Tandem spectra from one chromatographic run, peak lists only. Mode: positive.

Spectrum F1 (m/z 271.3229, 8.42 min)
mz = { 125.0941, 155.0799, 157.1739, 207.1715, 211.1057 };
intensity = { 666, 633, 533, 999, 566 };

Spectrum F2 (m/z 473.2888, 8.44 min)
mz = { 109.0974, 111.1137, 116.9951, 117.0942, 151.1491, 157.0884, 173.0364, 213.0091, 227.2009, 249.0703, 249.2495, 250.0714, 305.1262, 306.1305, 309.2719, 311.2894, 360.0108, 361.1933, 362.2007, 362.7333, 397.4580, 413.3297, 416.3024, 417.2619, 419.2605, 470.4318, 471.3273, 471.3943 };
intensity = { 120, 91, 83, 149, 75, 70, 108, 95, 99, 675, 120, 91, 485, 75, 153, 112, 112, 999, 319, 104, 91, 91, 99, 464, 191, 108, 526, 79 };

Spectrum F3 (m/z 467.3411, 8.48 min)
mz = { 97.0990, 119.0885, 128.0785, 140.0806, 145.1039, 155.1441, 177.1255, 199.1711, 203.1810, 208.2067, 215.1761, 216.8764, 228.2042, 239.1155, 241.1979, 255.2384, 275.7535, 317.1653, 319.2533, 372.2091, 446.3784, 447.3421, 464.3741, 464.4125, 465.2357, 465.2890, 465.3344, 467.3405 };
intensity = { 112, 106, 75, 72, 93, 100, 109, 81, 78, 96, 125, 68, 62, 84, 112, 103, 118, 84, 93, 68, 68, 62, 68, 78, 68, 84, 109, 999 };

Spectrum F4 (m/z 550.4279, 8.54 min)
mz = { 77.0595, 89.0609, 101.0590, 119.0896, 127.1098, 133.0844, 145.1025, 155.1831, 157.0998, 157.1311, 160.1342, 184.0059, 204.9193, 204.9677, 207.1237, 209.1308, 227.2000, 282.2769, 289.2891, 311.2927, 312.2981, 339.3245, 341.3332, 418.2568, 465.3605, 535.4470, 536.4588, 550.4293 };
intensity = { 83, 44, 50, 47, 41, 67, 55, 44, 50, 50, 70, 41, 53, 51, 57, 46, 174, 47, 46, 999, 209, 92, 70, 55, 53, 111, 88, 135 };

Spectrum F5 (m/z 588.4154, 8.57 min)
mz = { 84.0813, 89.0594, 103.0435, 115.1147, 131.0694, 159.0910, 177.1106, 177.1622, 199.1674, 227.1989, 228.2028, 271.2284, 303.1876, 310.3151, 311.3002, 312.2975, 339.3250, 346.2198, 348.2649, 352.2549, 465.4240, 468.3841, 526.4125, 585.4323, 586.4286 };
intensity = { 44, 105, 48, 63, 50, 45, 44, 44, 60, 999, 130, 46, 62, 49, 55, 51, 122, 44, 43, 84, 44, 48, 63, 593, 111 };

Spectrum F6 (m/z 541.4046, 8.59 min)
mz = { 87.0434, 88.0468, 96.0391, 109.0995, 117.0888, 181.1629, 199.1308, 227.2009, 237.2016, 255.2151, 256.2650, 267.2697, 282.2796, 283.2895, 284.2681, 291.2785, 311.3074, 339.3222, 374.0824, 423.0227, 519.3168, 521.5208, 538.4435, 538.5379, 538.8281, 539.3961, 539.8737, 541.4044 };
intensity = { 269, 90, 81, 67, 81, 104, 76, 237, 55, 60, 48, 51, 48, 110, 55, 46, 58, 58, 53, 55, 51, 46, 60, 173, 64, 212, 78, 999 };

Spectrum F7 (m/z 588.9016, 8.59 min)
mz = { 87.0404, 175.0967, 175.1336, 183.1712, 199.1691, 227.2001, 228.1912, 233.1713, 283.2631, 291.2126, 309.2852, 309.3320, 310.3090, 311.2952, 339.3226, 585.4386, 585.9017, 586.4355, 586.9086 };
intensity = { 41, 43, 42, 48, 78, 999, 47, 60, 61, 41, 93, 52, 117, 91, 57, 153, 55, 144, 127 };

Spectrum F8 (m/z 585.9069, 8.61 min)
mz = { 81.0692, 89.0547, 117.0897, 144.1048, 166.1232, 174.1554, 175.1340, 178.1075, 183.1697, 185.1864, 186.1121, 199.1727, 210.8096, 227.1666, 227.2006, 228.2087, 239.1490, 256.2287, 283.2654, 283.3164, 301.2101, 309.2817, 311.2904, 345.3486, 545.3186, 583.4596, 584.3672, 585.9066 };
intensity = { 42, 69, 89, 47, 43, 44, 141, 44, 55, 41, 42, 168, 78, 53, 999, 215, 58, 54, 79, 41, 66, 53, 75, 62, 43, 71, 60, 140 };

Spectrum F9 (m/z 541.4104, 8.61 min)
mz = { 87.0437, 117.0927, 143.0111, 174.1144, 175.1296, 179.1812, 189.1611, 196.0228, 215.1786, 227.1992, 228.2014, 255.2315, 282.2801, 283.2559, 283.2863, 284.2471, 311.2801, 312.3024, 360.7507, 365.7634, 371.0963, 441.3578, 465.3419, 466.3128, 469.3590, 538.4139, 539.3710, 541.4065 };
intensity = { 65, 34, 47, 37, 33, 46, 34, 39, 32, 119, 33, 50, 33, 83, 65, 39, 41, 37, 39, 32, 33, 40, 34, 54, 33, 33, 50, 999 };

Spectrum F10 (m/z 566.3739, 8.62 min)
mz = { 85.1023, 107.0665, 127.0669, 147.0964, 166.1286, 187.1526, 199.1676, 227.1995, 228.2023, 282.2798, 283.2652, 283.2888, 301.6953, 310.3097, 311.2983, 312.3012, 327.3397, 343.3208, 351.1310, 563.3718, 564.3923, 564.4993, 566.3711 };
intensity = { 40, 42, 40, 43, 51, 53, 51, 999, 120, 96, 79, 56, 47, 124, 140, 51, 82, 42, 42, 86, 103, 40, 503 };

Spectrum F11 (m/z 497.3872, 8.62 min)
mz = { 81.0686, 87.0465, 95.0870, 98.9847, 115.0741, 119.0842, 121.0466, 123.0104, 139.1351, 155.1047, 160.0763, 161.0799, 175.1357, 181.1819, 205.0837, 249.2580, 269.1982, 311.2977, 313.3060, 317.3258, 332.0938, 392.1612, 412.7294, 457.3375, 476.3953, 480.4054, 495.3795, 497.3811 };
intensity = { 77, 72, 113, 418, 61, 75, 64, 75, 83, 55, 280, 61, 66, 69, 72, 108, 105, 77, 55, 89, 69, 72, 83, 61, 69, 64, 77, 999 };

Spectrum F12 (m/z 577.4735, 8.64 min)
mz = { 83.0873, 86.0565, 117.0536, 117.0909, 144.1014, 175.1374, 199.1711, 227.2017, 228.2018, 255.2313, 256.2358, 334.2411, 339.3268, 340.3328, 352.2506, 558.4588, 558.5028, 559.4708, 575.3755, 575.4724, 577.4675 };
intensity = { 40, 80, 120, 67, 58, 41, 73, 522, 128, 78, 51, 55, 999, 209, 51, 66, 42, 40, 147, 56, 54 };

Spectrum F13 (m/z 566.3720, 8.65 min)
mz = { 81.0307, 117.0537, 117.0861, 137.1115, 145.0827, 173.1293, 175.1388, 177.1130, 199.1677, 204.1534, 227.2004, 228.2064, 268.7332, 282.2762, 283.2642, 299.2967, 310.3124, 311.3091, 327.3302, 328.3233, 507.7391, 509.4361, 513.3330, 563.3281, 563.3824, 563.8867, 564.3859, 566.3716 };
intensity = { 60, 65, 45, 36, 37, 30, 45, 52, 39, 30, 422, 59, 33, 104, 46, 32, 121, 57, 50, 36, 32, 29, 30, 33, 30, 46, 106, 999 };

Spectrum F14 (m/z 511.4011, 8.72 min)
mz = { 124.0871, 135.0889, 149.1352, 177.1172, 195.1205, 227.1749, 227.1978, 255.2477, 256.2644, 257.2616, 305.7034, 340.2942, 377.2913, 446.3458, 471.1595, 494.4403, 508.4992, 508.5466, 509.5467, 511.3997 };
intensity = { 35, 54, 62, 57, 106, 62, 242, 54, 153, 106, 57, 35, 37, 40, 47, 50, 62, 841, 437, 999 };

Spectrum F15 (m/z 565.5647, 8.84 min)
mz = { 81.0315, 87.0466, 115.0737, 117.0865, 135.0869, 143.0842, 159.1088, 170.2029, 186.1236, 234.1796, 247.7754, 281.3003, 282.1174, 282.2806, 283.2847, 284.2702, 299.3088, 309.3274, 310.3098, 311.2754, 311.3068, 322.2069, 327.3399, 380.2828, 496.8414, 527.4804, 563.3515, 565.5698 };
intensity = { 127, 52, 94, 52, 52, 68, 56, 72, 92, 66, 100, 111, 80, 665, 217, 58, 261, 169, 689, 115, 74, 66, 113, 74, 70, 58, 111, 999 };

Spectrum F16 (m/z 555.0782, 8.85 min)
mz = { 81.0668, 86.0494, 98.9847, 108.0843, 115.0773, 117.0908, 124.0843, 139.1503, 146.1116, 169.0833, 175.1304, 183.0977, 199.1125, 205.1128, 215.1480, 227.2003, 233.1748, 256.2820, 289.1393, 291.2230, 311.2112, 331.2220, 370.2871, 388.2293, 511.9846, 552.5277, 553.2822, 553.4100 };
intensity = { 84, 50, 60, 56, 60, 121, 151, 67, 73, 58, 138, 61, 50, 76, 52, 104, 314, 63, 58, 76, 93, 54, 73, 58, 61, 58, 56, 999 };

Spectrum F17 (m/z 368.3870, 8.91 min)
mz = { 84.0806, 100.0788, 144.1400, 147.0663, 162.1089, 247.0714, 249.2564, 268.2629, 310.3174, 349.3532, 350.3369, 366.3611, 366.3993, 368.3916 };
intensity = { 67, 80, 65, 52, 67, 54, 52, 54, 75, 67, 62, 132, 106, 999 };

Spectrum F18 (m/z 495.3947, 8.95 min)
mz = { 87.0429, 98.9850, 116.9825, 116.9957, 133.1009, 145.1068, 171.0128, 255.2259, 267.1721, 283.1713, 283.1933, 285.1876, 288.1747, 315.1804, 373.3896, 435.3581, 438.4122, 457.3163, 457.3503, 475.3778, 492.5348, 492.8592, 493.4561, 493.5612 };
intensity = { 49, 999, 56, 95, 62, 52, 73, 114, 249, 49, 47, 54, 54, 41, 45, 168, 71, 43, 86, 82, 49, 60, 43, 56 };

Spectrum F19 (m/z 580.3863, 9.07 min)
mz = { 87.0409, 111.0800, 117.0918, 118.0377, 118.0907, 146.1158, 172.1396, 175.1293, 227.2012, 251.9593, 255.2311, 261.0725, 279.2395, 283.2744, 296.2572, 297.2964, 310.3148, 311.2975, 313.1935, 371.2415, 405.3692, 441.8419, 453.3237, 483.8919, 561.5005, 577.9301, 578.4024, 580.3878 };
intensity = { 133, 114, 351, 85, 114, 101, 107, 91, 514, 101, 283, 94, 98, 137, 88, 130, 88, 133, 98, 111, 143, 130, 114, 88, 91, 111, 156, 999 };

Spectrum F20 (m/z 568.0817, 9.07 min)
mz = { 117.0911, 175.1357, 233.1745, 281.2962, 282.2804, 283.2819, 299.3047, 309.3268, 310.3122, 311.3126, 327.3372, 565.5673, 566.5703 };
intensity = { 85, 48, 49, 185, 999, 293, 136, 143, 920, 229, 165, 675, 367 };

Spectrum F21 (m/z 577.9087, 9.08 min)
mz = { 81.0749, 111.1211, 117.0909, 157.1031, 175.1289, 186.1246, 187.1281, 215.1408, 221.1292, 227.2026, 233.1745, 234.1788, 244.1690, 255.2366, 267.1595, 273.1897, 274.1918, 282.2802, 283.2607, 291.2141, 299.3093, 341.3152, 372.9612, 544.4797, 545.3692, 563.3802, 575.3778, 577.9073 };
intensity = { 129, 129, 999, 196, 281, 362, 112, 244, 112, 139, 210, 200, 105, 220, 125, 281, 112, 207, 146, 132, 146, 115, 132, 112, 146, 115, 376, 224 };

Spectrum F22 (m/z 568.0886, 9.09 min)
mz = { 117.0911, 175.1333, 227.1991, 233.1751, 281.2961, 282.2787, 283.2832, 284.2849, 299.3069, 300.3058, 309.3233, 310.3108, 311.3146, 312.3239, 327.3355, 565.5674, 566.5714 };
intensity = { 54, 90, 45, 54, 123, 999, 318, 51, 270, 56, 140, 803, 193, 42, 193, 772, 312 };

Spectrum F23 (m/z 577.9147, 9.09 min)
mz = { 81.0289, 89.0596, 99.0810, 109.1046, 117.0877, 135.1159, 146.1122, 175.1329, 182.1203, 184.0975, 186.1249, 187.1265, 191.7808, 215.1449, 221.1581, 228.2069, 233.1741, 244.1659, 255.2241, 280.2650, 282.2767, 283.2728, 340.2444, 460.3677, 572.3973, 575.4272, 576.3311, 577.9231 };
intensity = { 421, 347, 337, 473, 683, 389, 421, 946, 358, 358, 999, 431, 368, 978, 358, 662, 536, 368, 526, 463, 883, 368, 379, 400, 421, 547, 358, 379 };

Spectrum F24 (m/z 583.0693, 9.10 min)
mz = { 115.0726, 117.0897, 171.1373, 175.1268, 186.1261, 227.0746, 233.1768, 254.2642, 267.1790, 279.2783, 283.2653, 291.2211, 295.2720, 312.3109, 324.2873, 342.2232, 373.0141, 436.2567, 464.8269, 497.3055, 516.3729, 558.0189, 574.8953, 579.2748, 580.3790, 580.5130, 580.8889, 581.3906 };
intensity = { 168, 278, 136, 93, 194, 90, 180, 90, 136, 98, 191, 159, 142, 93, 116, 104, 96, 110, 96, 96, 107, 113, 96, 96, 915, 96, 999, 206 };

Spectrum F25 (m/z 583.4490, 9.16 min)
mz = { 101.0984, 157.0766, 161.1290, 165.1222, 171.1422, 206.1438, 228.1490, 233.1724, 255.2319, 267.7646, 278.8590, 280.2685, 282.2817, 283.2632, 291.3493, 299.3053, 311.3022, 312.2953, 331.2304, 511.4205, 554.5323, 563.5779, 580.4075, 580.5347, 580.6335, 580.8891, 581.2816, 581.4418 };
intensity = { 216, 149, 144, 197, 173, 159, 202, 312, 317, 144, 163, 139, 283, 312, 182, 269, 173, 202, 197, 144, 144, 154, 163, 206, 144, 331, 226, 999 };

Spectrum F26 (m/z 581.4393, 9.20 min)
mz = { 579.5443, 581.4386 };
intensity = { 5, 999 };

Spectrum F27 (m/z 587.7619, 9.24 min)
mz = { 81.0683, 99.0821, 108.0858, 115.0758, 117.0926, 131.0873, 146.1115, 157.1255, 175.1334, 176.1325, 199.1337, 206.1132, 233.1374, 233.1730, 258.1990, 309.2268, 350.2686, 367.2581, 387.4027, 393.2486, 429.7030, 494.0104, 583.9019, 584.4536, 584.5704, 585.4141, 585.4596, 586.0410 };
intensity = { 79, 90, 119, 312, 883, 92, 164, 90, 999, 108, 71, 82, 74, 166, 98, 87, 71, 82, 90, 74, 82, 74, 82, 497, 79, 148, 100, 148 };

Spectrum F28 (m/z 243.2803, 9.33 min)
mz = { 85.1026, 86.1075 };
intensity = { 999, 661 };

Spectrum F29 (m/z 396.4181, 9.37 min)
mz = { 121.0584, 176.1195, 186.2153, 228.2326, 379.3132, 394.1728 };
intensity = { 656, 843, 999, 625, 625, 625 };

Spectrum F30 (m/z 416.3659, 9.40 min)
mz = { 95.0835, 119.0753, 120.0897, 123.0807, 139.0759, 145.1052, 150.0708, 151.0761, 152.0753, 159.1128, 177.0888, 177.1267, 178.0506, 205.1193, 249.0757, 267.1795, 369.2246, 413.9156, 416.3666 };
intensity = { 41, 45, 43, 43, 43, 112, 93, 999, 52, 55, 109, 53, 50, 105, 64, 52, 41, 59, 832 };

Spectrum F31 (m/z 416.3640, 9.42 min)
mz = { 83.0844, 97.1033, 108.0860, 135.1203, 141.8854, 147.0952, 149.0939, 150.0668, 151.0751, 152.0809, 161.0632, 163.0790, 165.0907, 166.0970, 176.0804, 176.9207, 187.1113, 191.1069, 192.1134, 202.1296, 205.1226, 219.1450, 337.6630, 408.4714, 416.3644 };
intensity = { 35, 29, 29, 29, 36, 41, 44, 190, 693, 199, 32, 41, 92, 71, 41, 31, 32, 306, 38, 30, 115, 46, 29, 39, 999 };

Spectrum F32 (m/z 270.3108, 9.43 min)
mz = { 85.1015, 86.1045, 97.1029, 114.0891, 122.1047, 151.1465, 234.1513 };
intensity = { 999, 792, 689, 861, 654, 930, 586 };

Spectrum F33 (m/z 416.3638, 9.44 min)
mz = { 83.0702, 119.0922, 146.0981, 150.0672, 151.0761, 152.0832, 159.1151, 176.0852, 177.0082, 177.0979, 191.1077, 200.1523, 205.1231, 276.2151, 305.2523, 341.2887, 414.4355, 416.3647 };
intensity = { 36, 99, 37, 175, 906, 138, 43, 57, 48, 36, 143, 36, 133, 37, 36, 37, 45, 999 };

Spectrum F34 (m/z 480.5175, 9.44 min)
mz = { 97.0623, 98.9665, 98.9841, 112.0473, 123.0815, 175.1295, 179.1261, 190.0822, 199.1709, 203.1219, 227.1998, 267.1697, 283.1682, 304.2009, 305.8639, 311.1271, 371.3289, 377.4337, 424.9988, 477.4438, 480.5167 };
intensity = { 84, 87, 241, 67, 100, 60, 114, 84, 67, 67, 80, 110, 67, 114, 53, 57, 94, 97, 90, 90, 999 };

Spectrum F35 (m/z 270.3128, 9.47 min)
mz = { 85.1021, 126.0622, 160.9738, 170.1042, 189.1138, 190.0962, 209.0937, 226.2500 };
intensity = { 999, 422, 437, 390, 624, 390, 265, 422 };

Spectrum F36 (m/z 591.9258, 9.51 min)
mz = { 89.0593, 101.0572, 133.0878, 183.1675, 207.1390, 211.2101, 227.2041, 239.0936, 255.2321, 267.1688, 283.2645, 307.3134, 310.3148, 320.9406, 323.2043, 327.3389, 352.2537, 357.0787, 429.2842, 444.0663, 565.8805, 588.4280, 588.5494, 588.5932, 589.3661, 591.9281 };
intensity = { 202, 228, 263, 324, 210, 166, 237, 175, 736, 166, 999, 193, 561, 193, 315, 193, 272, 237, 202, 219, 237, 228, 245, 245, 272, 605 };

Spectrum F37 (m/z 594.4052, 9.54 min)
mz = { 81.0687, 108.0839, 117.0922, 172.1407, 173.1143, 175.1320, 200.1554, 221.1542, 227.2006, 262.2528, 265.2612, 281.3009, 283.2623, 300.0549, 310.3109, 311.2782, 311.3228, 327.2032, 336.2356, 377.1984, 400.2300, 555.4328, 558.4763, 591.4153, 591.9231, 592.2988, 592.4091, 594.4107 };
intensity = { 61, 102, 102, 75, 97, 72, 72, 102, 185, 94, 75, 75, 105, 61, 213, 66, 61, 66, 75, 72, 75, 72, 83, 94, 324, 69, 183, 999 };

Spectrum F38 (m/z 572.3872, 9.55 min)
mz = { 87.0482, 89.0619, 146.1128, 227.2004, 243.1732, 249.2576, 267.2894, 284.3008, 300.2860, 312.2198, 344.2696, 345.7492, 492.0004, 510.4945, 516.4564, 534.5156, 552.4930, 552.5346, 553.3876, 553.5302, 569.1837, 569.3060, 569.3568, 569.4748, 570.2368, 570.4202, 570.5460, 572.3893 };
intensity = { 72, 100, 72, 230, 72, 77, 89, 161, 89, 80, 72, 80, 92, 77, 98, 86, 77, 388, 115, 178, 75, 103, 69, 95, 69, 112, 609, 999 };

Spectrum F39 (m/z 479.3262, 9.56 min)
mz = { 87.0454, 98.9843, 133.0857, 253.1493, 267.1669, 311.1236, 435.3672, 436.3586, 479.3260 };
intensity = { 74, 999, 41, 44, 121, 52, 146, 54, 587 };

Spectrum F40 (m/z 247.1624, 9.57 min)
mz = { 83.0603, 124.0888, 125.0907, 165.1139, 189.0121, 206.1309 };
intensity = { 104, 999, 82, 62, 45, 74 };

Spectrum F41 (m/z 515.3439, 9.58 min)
mz = { 119.0474, 137.1292, 143.0486, 175.1230, 183.1700, 228.2338, 256.2634, 266.2775, 270.2772, 284.2929, 327.2075, 333.1376, 353.0831, 427.2354, 447.3562, 448.4994, 451.7959, 469.3230, 470.3190, 475.4371, 487.3225, 495.4967, 512.3777, 512.5014, 513.2562, 513.4052, 513.5037 };
intensity = { 285, 176, 220, 187, 208, 395, 373, 472, 241, 724, 318, 604, 241, 208, 187, 187, 296, 241, 263, 176, 208, 187, 900, 999, 263, 220, 318 };

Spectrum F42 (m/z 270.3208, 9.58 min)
mz = { 83.0876, 227.1373, 230.1423, 270.3184 };
intensity = { 67, 59, 65, 999 };

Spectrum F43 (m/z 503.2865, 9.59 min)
mz = { 93.0693, 121.0291, 311.2883, 446.0689, 460.9795, 501.3303, 503.2842 };
intensity = { 84, 60, 48, 62, 70, 103, 999 };

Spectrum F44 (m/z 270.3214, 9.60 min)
mz = { 122.0706, 251.2073, 268.2740 };
intensity = { 513, 999, 567 };

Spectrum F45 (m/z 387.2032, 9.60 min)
mz = { 149.1361, 177.1167, 224.0567, 256.2323, 259.2515, 341.1575, 341.1923, 379.9751, 383.6572, 384.2240, 385.1873, 385.2542, 385.2854, 387.1980 };
intensity = { 65, 96, 62, 68, 80, 86, 148, 55, 49, 71, 62, 330, 170, 999 };

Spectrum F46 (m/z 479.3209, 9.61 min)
mz = { 98.9838, 116.9936, 267.1716, 311.1347, 400.2216, 435.3604, 477.3335, 479.3237 };
intensity = { 999, 180, 45, 74, 52, 179, 49, 669 };

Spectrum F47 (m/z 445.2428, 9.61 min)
mz = { 87.0505, 133.1006, 139.0702, 173.1299, 180.0817, 236.9911, 288.1470, 289.2748, 327.2050, 341.1869, 344.2688, 385.3557, 399.2314, 400.2382, 426.0470, 427.3640, 440.7103, 443.2697, 443.3110, 445.2450 };
intensity = { 91, 134, 91, 85, 104, 100, 64, 49, 91, 52, 49, 64, 64, 52, 58, 198, 91, 67, 262, 999 };

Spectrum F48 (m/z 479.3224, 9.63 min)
mz = { 98.9842, 100.9859, 116.9943, 133.0691, 134.0895, 249.2173, 267.1665, 284.8241, 321.1472, 385.7174, 410.7903, 435.3606, 436.3681, 437.0512, 476.3462, 477.2780, 477.3156, 479.3205 };
intensity = { 999, 71, 140, 45, 51, 47, 93, 43, 41, 97, 41, 233, 55, 51, 49, 63, 43, 687 };

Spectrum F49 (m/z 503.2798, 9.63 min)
mz = { 80.9489, 169.1160, 311.1757, 312.3007, 341.1908, 391.2235, 399.2430, 431.3467, 457.2854, 478.8145, 485.4422, 498.9363, 501.2993, 501.3417, 503.2817 };
intensity = { 78, 66, 61, 45, 53, 61, 48, 58, 139, 58, 48, 43, 43, 58, 999 };

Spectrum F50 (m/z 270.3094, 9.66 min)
mz = { 85.1034, 113.1300, 139.0577, 254.2619, 270.3116 };
intensity = { 78, 81, 75, 52, 999 };

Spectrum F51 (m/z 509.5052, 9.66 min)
mz = { 89.0575, 117.0949, 123.1218, 177.9918, 240.2639, 253.2688, 254.2515, 255.2489, 271.2721, 282.2437, 282.2783, 283.1770, 290.1426, 299.3114, 300.3081, 310.3295, 311.3119, 362.3798, 435.3336, 466.7761, 475.4380, 493.3771, 506.3311, 506.5285, 506.8461, 507.2926, 507.3302, 509.5073 };
intensity = { 54, 73, 54, 54, 105, 81, 244, 165, 260, 62, 390, 45, 47, 94, 56, 64, 58, 47, 73, 51, 64, 47, 66, 62, 99, 54, 99, 999 };

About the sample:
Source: Homo sapiens
MS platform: maXis impact HD
Study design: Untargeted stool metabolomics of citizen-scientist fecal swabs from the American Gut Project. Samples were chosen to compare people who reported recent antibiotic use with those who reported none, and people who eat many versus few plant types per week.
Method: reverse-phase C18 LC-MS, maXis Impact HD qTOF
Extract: 90% ethanol-water
Material: stool (fecal swab)
Data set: American Gut Phase 1 - Metabolomics
MassIVE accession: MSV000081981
